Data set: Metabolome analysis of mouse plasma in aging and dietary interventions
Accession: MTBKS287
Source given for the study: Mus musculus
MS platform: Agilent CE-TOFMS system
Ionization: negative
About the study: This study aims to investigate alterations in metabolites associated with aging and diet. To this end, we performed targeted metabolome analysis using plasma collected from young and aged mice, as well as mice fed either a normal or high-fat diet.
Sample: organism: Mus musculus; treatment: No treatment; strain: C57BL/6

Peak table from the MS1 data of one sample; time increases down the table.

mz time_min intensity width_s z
118.692 8.09 1.5e3 5 -
60.337 8.10 5.1e3 10 -
121.265 8.10 2.1e3 3 -
121.406 8.10 1.8e3 4 -
118.059 8.10 1.8e3 4 -
59.954 8.12 7.5e3 7 -
58.937 8.13 4.5e3 5 -
58.967 8.13 4.3e3 7 -
92.638 8.13 1.4e3 7 -
60.184 8.15 6.6e3 3 -
60.428 8.15 4.5e3 5 -
61.842 8.15 1.4e3 8 -
121.784 8.15 1.4e3 5 -
120.409 8.16 4.1e3 5 -
60.663 8.16 3.4e3 7 -
118.204 8.16 1.9e3 4 -
118.933 8.16 1.7e3 7 -
61.801 8.16 1.4e3 10 -
61.199 8.17 2.3e3 5 -
61.236 8.18 2.1e3 7 -
61.372 8.18 1.8e3 7 -
61.190 8.19 2.3e3 6 -
60.600 8.20 3.4e3 5 -
60.708 8.20 3.0e3 5 -
72.995 8.20 1.8e3 15 -
194.984 8.21 1.7e3 10 -
60.243 8.23 5.8e3 4 -
60.699 8.23 3.1e3 7 -
122.036 8.23 2.2e3 6 -
60.988 8.25 5.4e3 5 -
61.117 8.25 2.6e3 5 -
62.028 8.25 2.3e3 3 -
120.702 8.26 3.0e3 5 -
61.390 8.26 1.9e3 4 -
92.526 8.26 1.9e3 8 -
118.349 8.26 1.8e3 5 -
60.184 8.27 6.5e3 38 -
118.122 8.27 1.8e3 4 -
121.579 8.27 1.6e3 5 -
119.879 8.30 7.3e3 5 -
